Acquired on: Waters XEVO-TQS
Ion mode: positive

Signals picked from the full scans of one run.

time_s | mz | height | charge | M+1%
13 | 334.692 | 2.7e7 | - | -
18 | 326.433 | 2.6e7 | - | -
18 | 536.205 | 2.5e7 | - | -
23 | 736.680 | 2.7e7 | - | -
24 | 737.129 | 2.9e7 | - | -
24 | 736.809 | 2.8e7 | - | -
24 | 833.842 | 2.4e7 | - | -
24 | 760.299 | 2.4e7 | - | -
25 | 734.312 | 3.0e7 | - | -
26 | 736.937 | 3.0e7 | - | -
26 | 515.850 | 2.6e7 | - | -
29 | 694.564 | 2.9e7 | - | -
31 | 757.419 | 3.0e7 | - | -
33 | 833.970 | 2.6e7 | - | -
34 | 535.949 | 2.9e7 | - | -
34 | 535.757 | 2.7e7 | - | -
35 | 334.692 | 2.8e7 | - | -
41 | 686.499 | 2.7e7 | - | -
41 | 734.312 | 2.6e7 | - | -
42 | 535.693 | 2.7e7 | - | -
47 | 832.498 | 3.0e7 | - | -
47 | 612.313 | 2.8e7 | - | -
47 | 833.714 | 2.5e7 | - | -
55 | 736.680 | 2.6e7 | - | -
57 | 736.873 | 2.9e7 | - | -
57 | 535.885 | 2.9e7 | - | -
57 | 240.202 | 2.8e7 | - | -
59 | 737.129 | 2.9e7 | - | -
59 | 736.745 | 2.6e7 | - | -
61 | 831.538 | 2.8e7 | - | -
61 | 833.138 | 2.7e7 | - | -
62 | 715.430 | 2.6e7 | - | -
63 | 694.628 | 2.6e7 | - | -
64 | 832.562 | 3.0e7 | - | -
64 | 737.001 | 2.9e7 | - | -
64 | 737.065 | 2.8e7 | - | -
65 | 734.312 | 3.1e7 | - | -
66 | 686.435 | 3.0e7 | - | -
67 | 362.666 | 2.5e7 | - | -
69 | 535.821 | 2.8e7 | - | -
69 | 240.010 | 2.5e7 | - | -
69 | 535.693 | 2.5e7 | - | -
70 | 240.266 | 3.0e7 | - | -
70 | 535.757 | 2.8e7 | - | -
70 | 408.629 | 2.5e7 | - | -
73 | 240.330 | 2.5e7 | - | -
74 | 334.692 | 2.9e7 | - | -
75 | 240.074 | 2.6e7 | - | -
81 | 832.818 | 3.1e7 | - | -
82 | 686.371 | 3.2e7 | - | -
82 | 536.013 | 3.1e7 | - | -
82 | 686.435 | 2.9e7 | - | -
82 | 832.562 | 2.8e7 | - | -
82 | 535.757 | 2.8e7 | - | -
82 | 832.498 | 2.7e7 | - | -
83 | 535.949 | 2.9e7 | - | -
83 | 535.821 | 2.8e7 | - | -
83 | 832.626 | 2.7e7 | - | -
83 | 833.138 | 2.7e7 | - | -
83 | 536.141 | 2.7e7 | - | -
83 | 831.538 | 2.7e7 | - | -
83 | 832.306 | 2.6e7 | - | -
83 | 612.313 | 2.5e7 | - | -
85 | 831.602 | 3.1e7 | - | -
85 | 736.937 | 3.0e7 | - | -
85 | 535.885 | 3.0e7 | - | -
85 | 832.882 | 2.9e7 | - | -
85 | 832.946 | 2.9e7 | - | -
85 | 833.074 | 2.9e7 | - | -
85 | 736.873 | 2.9e7 | - | -
85 | 832.690 | 2.9e7 | - | -
85 | 833.714 | 2.8e7 | - | -
86 | 832.434 | 3.0e7 | - | -
86 | 714.406 | 3.0e7 | - | -
86 | 694.564 | 2.8e7 | - | -
86 | 760.235 | 2.7e7 | - | -
87 | 832.178 | 3.4e7 | - | -
87 | 832.242 | 2.9e7 | - | -
87 | 712.486 | 2.8e7 | - | -
88 | 832.754 | 2.9e7 | - | -
93 | 487.685 | 4.7e7 | - | -
93 | 515.850 | 4.0e7 | - | -
93 | 513.737 | 3.9e7 | - | -
93 | 487.749 | 3.8e7 | - | -
93 | 515.914 | 3.2e7 | - | -
94 | 459.775 | 5.3e7 | - | -
94 | 387.888 | 2.9e7 | - | -
95 | 359.594 | 4.0e7 | - | -
95 | 388.336 | 3.9e7 | - | -
95 | 388.272 | 3.8e7 | - | -
95 | 388.400 | 3.8e7 | - | -
95 | 388.080 | 3.6e7 | - | -
95 | 326.433 | 3.5e7 | - | -
95 | 388.208 | 3.4e7 | - | -
95 | 388.464 | 3.4e7 | - | -
95 | 388.144 | 3.1e7 | - | -
95 | 387.952 | 3.0e7 | - | -
95 | 388.528 | 2.9e7 | - | -
95 | 326.369 | 2.7e7 | - | -
95 | 326.305 | 2.5e7 | - | -
96 | 240.202 | 5.0e7 | - | -
96 | 334.692 | 4.7e7 | - | -
96 | 240.330 | 4.6e7 | - | -
96 | 240.138 | 4.6e7 | - | -
96 | 240.394 | 4.5e7 | - | -
96 | 240.266 | 4.5e7 | - | -
96 | 362.666 | 4.4e7 | - | -
96 | 239.818 | 3.2e7 | - | -
96 | 334.756 | 3.0e7 | - | -
96 | 240.522 | 2.9e7 | - | -
96 | 362.730 | 2.8e7 | - | -
96 | 239.754 | 2.7e7 | - | -
97 | 240.074 | 4.7e7 | - | -
97 | 240.010 | 4.4e7 | - | -
97 | 239.946 | 4.3e7 | - | -
97 | 240.458 | 3.8e7 | - | -
97 | 239.882 | 3.7e7 | - | -
97 | 305.692 | 3.1e7 | - | -
97 | 331.555 | 2.9e7 | - | -
105 | 831.602 | 3.4e7 | - | -
105 | 832.690 | 3.2e7 | - | -
105 | 832.370 | 3.2e7 | - | -
105 | 832.306 | 3.1e7 | - | -
105 | 833.906 | 3.0e7 | - | -
105 | 612.313 | 2.9e7 | - | -
105 | 833.202 | 2.8e7 | - | -
105 | 694.756 | 2.8e7 | - | -
105 | 833.842 | 2.8e7 | - | -
105 | 834.098 | 2.7e7 | - | -
106 | 832.882 | 3.7e7 | - | -
106 | 832.818 | 3.5e7 | - | -
106 | 832.434 | 3.4e7 | - | -
106 | 832.178 | 3.4e7 | - | -
106 | 833.010 | 3.3e7 | - | -
106 | 832.946 | 3.2e7 | - | -
106 | 832.626 | 3.2e7 | - | -
106 | 831.538 | 3.2e7 | - | -
106 | 833.074 | 3.1e7 | - | -
106 | 695.076 | 2.5e7 | - | -
106 | 834.226 | 2.1e7 | - | -
107 | 327.330 | 3.3e7 | - | -
107 | 832.562 | 3.2e7 | - | -
107 | 832.498 | 3.2e7 | - | -
107 | 833.138 | 3.1e7 | - | -
107 | 712.550 | 2.9e7 | - | -
107 | 694.884 | 2.8e7 | - | -
107 | 834.034 | 2.8e7 | - | -
107 | 760.299 | 2.7e7 | - | -
107 | 833.266 | 2.6e7 | - | -
107 | 760.363 | 2.6e7 | - | -
107 | 612.377 | 2.3e7 | - | -
107 | 687.011 | 2.3e7 | - | -
109 | 712.486 | 3.4e7 | - | -
109 | 833.970 | 3.1e7 | - | -
109 | 833.586 | 2.7e7 | - | -
109 | 833.330 | 2.6e7 | - | -
109 | 833.522 | 2.6e7 | - | -
110 | 736.937 | 4.9e7 | - | -
110 | 736.809 | 4.6e7 | - | -
110 | 736.873 | 4.6e7 | - | -
110 | 737.001 | 4.6e7 | - | -
110 | 737.129 | 4.4e7 | - | -
110 | 736.745 | 4.2e7 | - | -
110 | 736.617 | 4.1e7 | - | -
110 | 737.257 | 3.9e7 | - | -
110 | 737.193 | 3.9e7 | - | -
110 | 736.553 | 3.6e7 | - | -
110 | 737.321 | 3.4e7 | - | -
110 | 694.564 | 3.2e7 | - | -
111 | 737.065 | 4.2e7 | - | -
111 | 736.680 | 3.9e7 | - | -
111 | 833.458 | 3.0e7 | - | -
112 | 832.242 | 3.4e7 | - | -
112 | 535.821 | 3.1e7 | - | -
112 | 833.778 | 2.8e7 | - | -
113 | 714.534 | 4.0e7 | - | -
113 | 832.754 | 3.4e7 | - | -
113 | 833.714 | 2.9e7 | - | -
113 | 694.948 | 2.6e7 | - | -
114 | 715.174 | 4.3e7 | - | -
114 | 760.235 | 3.2e7 | - | -
114 | 683.362 | 2.9e7 | - | -
114 | 833.650 | 2.8e7 | - | -
115 | 487.685 | 3.5e7 | - | -
115 | 515.850 | 3.5e7 | - | -
117 | 714.406 | 3.1e7 | - | -
118 | 485.764 | 3.9e7 | - | -
118 | 734.312 | 3.5e7 | - | -
118 | 585.109 | 2.9e7 | - | -
118 | 831.474 | 2.8e7 | - | -
118 | 585.045 | 2.7e7 | - | -
119 | 535.949 | 3.2e7 | - | -
120 | 714.726 | 4.8e7 | - | -
120 | 459.775 | 3.0e7 | - | -
121 | 457.727 | 4.7e7 | - | -
121 | 715.366 | 3.0e7 | - | -
123 | 409.461 | 3.3e7 | - | -
123 | 686.499 | 2.9e7 | - | -
123 | 833.394 | 2.8e7 | - | -
123 | 584.981 | 2.5e7 | - | -
